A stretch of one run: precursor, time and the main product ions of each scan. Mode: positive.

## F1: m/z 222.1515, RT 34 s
m/z (Th):
195.0731 194.0692 177.0686 176.0588 159.0574 158.0487 148.0805 140.0373 139.0735 134.0158 124.0688 112.0314 107.0455 97.9874
int:
11 100 10 84 5 63 36 23 27 6 9 7 5 14

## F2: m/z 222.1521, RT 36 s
m/z (Th):
212.0832 198.0628 195.0743 194.0703 177.0615 176.0584 158.0497 148.0806 140.0355 139.0773 130.0715 115.9991 102.0867 97.9857
int:
6 6 10 100 6 81 41 27 32 16 6 13 7 15

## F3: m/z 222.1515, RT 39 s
m/z (Th):
196.0629 194.0700 177.0619 176.0569 159.0496 158.0479 148.0790 140.0405 139.0769 130.0723 124.0704 116.0019 102.0878 97.9876
int:
5 88 9 100 5 60 22 31 18 4 7 5 5 16

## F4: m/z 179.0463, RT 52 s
m/z (Th):
138.0277 137.0233 136.0488 135.0941 127.0402 121.0644 109.0268 108.0555 107.0088 103.0511 102.0443 93.0664 92.0535 91.0518
int:
8 95 16 11 14 63 21 9 21 100 8 23 8 47

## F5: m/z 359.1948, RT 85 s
m/z (Th):
323.1294 308.1054 305.1104 293.1180 281.1176 279.1130 275.1027 265.0938 241.0888 227.1413 180.1017 138.0881 122.0654 121.0635
int:
21 11 8 6 8 6 8 7 6 27 10 9 8 100

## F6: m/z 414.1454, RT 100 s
m/z (Th):
282.1008 265.0945 264.0934 249.0687 247.0798 246.0859 232.0637 231.0543 218.1049 211.1454 202.0700 198.0461 180.0308 121.0461
int:
42 15 100 20 10 14 17 11 14 29 10 22 15 10

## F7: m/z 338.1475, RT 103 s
m/z (Th):
293.1193 291.1043 281.0832 279.0970 277.0925 276.0843 275.1075 265.1182 263.0963 261.0928 255.0980 247.1052 211.1444 164.0912
int:
58 19 25 37 20 15 37 44 17 15 19 17 100 40

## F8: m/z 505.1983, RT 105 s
m/z (Th):
505.1983 366.1311 355.1374 354.1356 352.1187 338.1183 337.1173 336.1257 319.1096 318.1139 313.1202 291.1038 152.0699 134.0588
int:
43 3 18 100 4 3 14 34 14 53 5 6 11 7

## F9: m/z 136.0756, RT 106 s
m/z (Th):
123.0694 122.0546 120.0869 119.0502 118.0664 117.0518 109.0498 105.0395 93.0688 92.0547 91.0498
int:
2 4 2 2 6 3 11 2 3 17 100

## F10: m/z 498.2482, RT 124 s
m/z (Th):
498.2464 480.2341 265.1100 223.1093 211.1088 159.0831 145.0719 143.0843 135.0771 131.0839 121.0643 119.0833 105.0675 100.0740
int:
67 68 55 61 55 78 63 69 60 84 77 80 74 100

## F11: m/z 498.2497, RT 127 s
m/z (Th):
498.2486 480.2402 462.2223 339.1275 303.1094 291.1287 265.1271 235.1083 181.0977 159.0820 135.0832 131.0830 105.0689 100.0729
int:
100 32 30 40 32 24 23 28 25 31 25 45 32 32

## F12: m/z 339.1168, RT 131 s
m/z (Th):
297.1169 293.1223 280.1091 279.1064 278.0988 275.1112 264.0828 262.1008 261.0954 255.1052 251.1107 240.0802 239.0757 238.1001
int:
40 53 15 100 31 18 12 15 35 11 46 18 43 10

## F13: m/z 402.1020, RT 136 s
m/z (Th):
399.1566 383.0959 368.0640 344.0765 343.0532 341.0804 340.0822 292.1078 262.0987 261.0923 239.1210 237.0917 223.0468 181.0301
int:
19 28 26 16 18 33 17 19 17 32 34 17 100 27

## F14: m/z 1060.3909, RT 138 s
m/z (Th):
356.1424 355.1380 354.1351 337.1188 336.1243 319.1119 318.1135 290.1176
int:
3 18 100 5 13 6 26 1

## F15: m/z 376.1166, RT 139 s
m/z (Th):
376.1180 360.1379 359.1354 358.1114 336.1302 328.1242 318.1087 316.1055 315.1128 313.1077 293.1040 279.0899 275.0994 151.0376
int:
95 28 100 17 7 13 19 25 71 7 7 13 8 18

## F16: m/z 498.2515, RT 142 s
m/z (Th):
498.2468 481.2298 480.2339 462.2305 317.1053 316.0963 275.1369 272.1353 209.1203 201.0966 197.0958 143.0832 121.0605 105.0687
int:
100 20 42 25 32 70 19 19 29 19 21 32 20 27

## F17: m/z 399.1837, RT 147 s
m/z (Th):
399.1856 381.0629 369.0717 327.0309 321.1118 317.1262 316.1227 315.1151 303.1115 301.1020 300.1025 273.0826 223.0464 181.0246
int:
18 4 4 4 4 12 73 100 7 13 4 4 8 4

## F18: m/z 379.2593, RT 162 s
m/z (Th):
377.1503 362.1312 361.1279 360.1235 337.1546 336.1600 318.0915 317.0855 316.0991 289.0871 284.2020 183.0821 143.0792 131.0805
int:
36 5 46 100 8 14 16 54 87 6 5 5 6 5

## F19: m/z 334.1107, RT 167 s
m/z (Th):
334.1122 332.1259 319.0962 317.1041 316.1001 304.0743 301.0763 291.1022 288.1021 276.0829 274.0837 273.0845 263.1030 248.0814
int:
7 4 9 23 100 5 3 5 5 4 3 14 3 3

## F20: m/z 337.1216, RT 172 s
m/z (Th):
320.0995 319.0978 296.1037 295.0981 293.1165 292.1010 291.1026 277.0833 276.0800 267.0737 261.0957 253.0854 249.0878 248.0867
int:
15 49 12 27 22 23 100 14 25 13 16 13 13 13

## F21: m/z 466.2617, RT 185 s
m/z (Th):
311.1716 213.1235 197.1277 171.1101 157.0998 156.0921 155.0862 147.1113 145.0957 143.0834 131.0832 121.0628 119.0828 105.0683
int:
55 44 45 65 42 42 43 51 43 96 100 56 48 74

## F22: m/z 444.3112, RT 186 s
m/z (Th):
423.1548 291.2082 249.1657 237.1685 235.1477 223.1485 221.1311 211.1464 209.1305 195.1163 183.1183 181.1021 159.1133 145.0982
int:
58 98 62 69 75 65 65 54 83 100 61 60 58 55

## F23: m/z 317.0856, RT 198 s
m/z (Th):
292.1247 291.1248 290.1224 276.0985 275.0979 274.0904 258.0941 248.1054 247.1027 246.0927
int:
1 21 100 2 19 17 5 3 19 4

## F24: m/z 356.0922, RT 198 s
m/z (Th):
337.0765 311.0890 310.0816 309.0781 296.0683 295.0634 291.0678 281.0850 269.0569 267.0692 263.0730 204.0376 203.0354 175.0385
int:
3 6 20 100 5 24 8 4 2 3 2 5 46 3

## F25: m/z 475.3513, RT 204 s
m/z (Th):
358.1117 357.1149 342.0915 337.1092 336.1020 333.1068 329.1246 319.0963 303.1044 295.0943 291.1017 271.0982 255.0676 173.1271
int:
38 95 15 19 19 33 32 40 26 15 100 16 16 16

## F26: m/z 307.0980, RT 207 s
m/z (Th):
307.0978 305.1292 291.0948 290.1084 289.0906 274.0845 265.0849 264.0787 263.0781 261.0995 260.0887 249.0911 119.0841 93.0682
int:
53 8 9 10 13 8 33 100 7 8 7 7 8 7

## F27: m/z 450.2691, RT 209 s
m/z (Th):
436.1206 333.1157 321.1077 303.1072 291.1015 279.1093 171.1057 159.1084 157.0951 145.0935 143.0846 131.0861 119.0844 91.0510
int:
38 30 32 57 100 41 35 37 31 52 62 36 48 29

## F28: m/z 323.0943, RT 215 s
m/z (Th):
309.0732 308.0710 304.1040 303.1067 288.0782 280.0846 279.0979 278.0932 277.0885 275.0984 264.0790 260.0884 253.0907 232.0920
int:
19 100 13 30 16 13 18 13 9 10 8 18 10 9

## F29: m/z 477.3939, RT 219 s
m/z (Th):
475.2646 474.2617 382.1955 321.1065 320.1062 319.0965 317.0838 303.1060 292.1067 291.1017 250.1168 249.1092 203.1790 147.1142
int:
5 12 3 5 5 15 4 3 26 100 4 14 7 3

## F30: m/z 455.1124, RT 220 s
m/z (Th):
438.1051 437.1116 436.2807 319.0982 292.1094 291.1021 262.0875 215.1418 145.1007 143.0849 133.0995 131.0829 119.0840 105.0683
int:
24 29 28 26 27 100 26 20 22 35 24 41 24 29

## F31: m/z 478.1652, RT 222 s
m/z (Th):
476.2748 331.1072 320.1041 319.0970 303.1057 293.1074 292.1035 291.1029 289.0895 280.1430 279.1065 276.0732 249.1109 248.0843
int:
7 2 5 22 3 5 29 100 2 3 2 2 6 3

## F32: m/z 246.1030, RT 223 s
m/z (Th):
244.0700 243.0650 242.0550 229.0437 228.0414 226.0577 216.0742 215.0708 201.0533 200.0475 198.0629 197.0560 170.0650 141.0662
int:
100 48 4 21 14 4 3 4 4 4 8 4 3 4

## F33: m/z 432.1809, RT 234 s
m/z (Th):
373.1502 372.1613 321.1125 318.0923 317.0852 303.1016 291.1053 280.1095 279.1017 198.1294 185.0527 181.0964 145.0748 119.0802
int:
64 91 69 36 74 83 55 31 100 63 34 27 29 29

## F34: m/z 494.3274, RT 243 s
m/z (Th):
492.3127 492.1467 491.1502 476.1580 475.1559 460.1298 458.1306 443.1201 321.1130 320.1045 319.0948 305.0862 303.1045 173.0564
int:
31 68 100 30 60 40 21 19 22 53 52 18 34 25

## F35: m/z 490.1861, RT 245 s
m/z (Th):
448.1686 431.1528 363.0933 351.0891 350.0766 349.0662 319.1005 303.1093 285.0382 279.1041 259.0256 245.0106 231.0270 98.0931
int:
39 85 25 30 25 23 32 22 50 26 46 100 24 34

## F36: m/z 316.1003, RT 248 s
m/z (Th):
316.1010 303.0900 301.0849 300.0887 299.0852 297.1003 288.1065 275.0931 274.0844 273.0815 272.0944 270.0929 260.1074 245.0859
int:
100 3 6 16 20 2 3 4 6 27 12 2 2 4

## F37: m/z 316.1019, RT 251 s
m/z (Th):
316.1006 304.0732 303.0864 301.0876 300.0864 299.0827 291.1082 288.1050 276.0773 275.0890 274.0835 273.0807 272.0925 245.0885
int:
100 27 7 9 15 16 4 4 7 4 7 39 7 7

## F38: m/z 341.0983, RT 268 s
m/z (Th):
339.1202 322.1115 321.1157 306.0885 303.0999 297.1090 296.1023 294.1260 293.1191 281.0817 279.1049 278.0953 264.0915 261.0884
int:
17 17 34 29 29 20 39 16 100 17 38 35 15 19

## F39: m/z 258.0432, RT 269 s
m/z (Th):
243.0641 242.0567 225.0616 224.0470 215.0648 214.0599 213.0551 196.0479 182.0008 181.0678 169.0717 153.0723 105.0307 91.0486
int:
11 57 5 8 24 100 52 5 6 6 6 5 8 22

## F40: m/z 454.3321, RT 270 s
m/z (Th):
452.3167 437.2763 291.1027 233.1899 205.0837 199.1444 173.1298 171.1217 145.0937 143.0853 133.0996 107.0848 93.0646 91.0517
int:
18 14 10 50 100 11 11 15 11 16 13 10 13 11

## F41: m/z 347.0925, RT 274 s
m/z (Th):
347.0932 334.0832 321.1194 319.0693 316.0700 315.0674 314.0639 306.0937 301.0528 300.0465 291.0737 260.0817 259.0744 258.0742
int:
8 12 7 6 31 100 8 8 7 10 7 6 30 5

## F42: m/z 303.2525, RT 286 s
m/z (Th):
290.0631 288.0741 287.0718 286.2144 278.0900 277.0881 262.0636 260.0794 259.0759 249.0891 243.0763 231.0813 221.0982 95.0850
int:
7 23 100 7 7 48 11 12 41 5 4 8 5 5

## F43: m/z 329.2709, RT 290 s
m/z (Th):
312.2657 311.2583 237.2213 219.2125 149.1293 135.1171 123.1165 121.0982 109.0985 107.0828 97.0964 95.0823 93.0664 91.0501
int:
27 100 54 45 17 34 15 58 35 43 21 77 39 13

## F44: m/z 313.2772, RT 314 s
m/z (Th):
313.2732 275.2625 273.0778 258.2559 257.2505 237.2133 221.2260 215.1956 123.1175 109.0997 97.0950 96.0851 95.0819 93.0615
int:
100 3 2 4 19 1 1 2 2 7 2 1 9 2

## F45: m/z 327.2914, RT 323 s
m/z (Th):
327.2895 325.2446 281.0886 272.2641 271.2591 266.0890 253.2490 233.2338 121.1021 117.0966 111.0874 109.1004 95.0820 89.0556
int:
100 4 3 9 18 3 5 3 3 3 4 13 19 3

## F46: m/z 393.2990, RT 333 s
m/z (Th):
393.2980 391.2987 349.2721 347.0976 329.1761 259.0924 243.0712 213.0559 184.9996 154.0490 147.0125 133.0950 116.9713 93.0604
int:
100 6 5 5 4 4 3 4 4 3 4 6 5 4

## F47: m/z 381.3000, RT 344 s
m/z (Th):
381.3017 379.3027 379.1139 378.2877 259.2183 258.1392 109.0945 105.0665 96.0819
int:
100 30 32 14 6 6 5 11 9

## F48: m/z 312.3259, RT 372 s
m/z (Th):
312.3276 310.2969 268.0824 88.0716
int:
100 5 5 4

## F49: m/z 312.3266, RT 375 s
m/z (Th):
312.3285 310.2968 310.1028 299.0909 295.1127 273.0815 245.1001 243.0628 116.1018 102.0853
int:
100 8 5 8 6 16 6 7 7 11

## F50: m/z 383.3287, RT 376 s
m/z (Th):
383.3307 381.3228 365.3030 337.3120 259.2055 173.0922 151.1543 147.0840 126.0385 123.1066 109.0988 97.0985 95.0758 91.0493
int:
100 53 6 8 8 6 8 12 16 10 10 12 10 9

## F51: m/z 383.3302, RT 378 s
m/z (Th):
383.3302 381.3214 338.3461 333.3442 331.3448 243.1684 235.2408 215.1577 149.1318 135.1163 123.1144 121.1014 109.0998 95.0854
int:
100 66 9 6 17 4 6 6 10 14 19 8 14 11

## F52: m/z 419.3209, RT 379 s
m/z (Th):
417.3144 371.3486 369.3604 357.3139 307.1851 297.2530 219.2153 217.2193 203.1671 150.0168 149.0211 135.1153 133.0965 107.0786
int:
59 17 15 11 17 12 13 11 11 8 100 10 11 8

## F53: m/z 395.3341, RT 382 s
m/z (Th):
395.3357 393.3189 393.1132 392.3173 345.3530 343.3304 317.3316 135.1229 127.0372 126.0357 123.1168 121.1007 109.0987 95.0846
int:
100 38 8 8 9 10 8 18 12 96 9 11 15 10

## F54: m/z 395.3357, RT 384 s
m/z (Th):
395.3365 393.3087 392.3351 345.3456 343.3279 285.2147 263.2693 259.2232 135.1139 134.0924 126.0389 123.1188 109.1028 95.0837
int:
100 29 9 7 9 6 11 11 6 9 31 7 15 21

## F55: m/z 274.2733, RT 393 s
m/z (Th):
274.2733 256.2587 255.2410 106.0787 102.0832 86.0560
int:
100 14 5 5 10 7

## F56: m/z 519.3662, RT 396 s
m/z (Th):
519.3650 517.3641 516.3466 515.3573 479.3232 453.4043 441.8000
int:
100 8 9 4 3 5 3

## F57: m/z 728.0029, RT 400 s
m/z (Th):
728.0092 726.4998 726.1556 725.4774 720.8481 686.4339 685.9691 685.4321 563.3928 452.3418 433.2742 388.2408 355.2310 283.1664
int:
100 18 13 4 3 11 4 19 3 4 3 4 3 3

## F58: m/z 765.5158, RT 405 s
m/z (Th):
765.5140 763.5256 589.4785 523.2876 522.2904 521.2920 512.2927 511.2937 509.2622 497.2819 460.3095 453.2999 446.2775 197.1348
int:
100 13 10 8 8 11 11 20 21 9 6 5 6 7

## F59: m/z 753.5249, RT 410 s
m/z (Th):
753.5206 619.4854 578.4854 577.4782 525.3039 512.2995 511.2930 498.2752 497.2750 484.2625 483.2741 469.2784 453.2938 321.2370
int:
100 3 5 17 3 5 24 8 31 3 3 3 3 4

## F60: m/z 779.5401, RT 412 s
m/z (Th):
779.5377 777.5352 777.1490 776.9436 776.7403 776.5092 776.3303 604.4930 603.5061 569.3903 524.2990 523.2901 512.2917 511.2899
int:
100 3 6 4 3 6 5 3 4 3 5 10 7 19

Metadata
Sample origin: Streptomyces sp. QL37
Acquired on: microTOF LC
Preparation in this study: Culture extracts diluted 1:10 and analysed by microTOF LC-MS; media controls diluted 1:10 or 1:100.
Run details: medium: R5 medium; genotype: knockout of lugS
Title: Streptomyces species QL37 standards
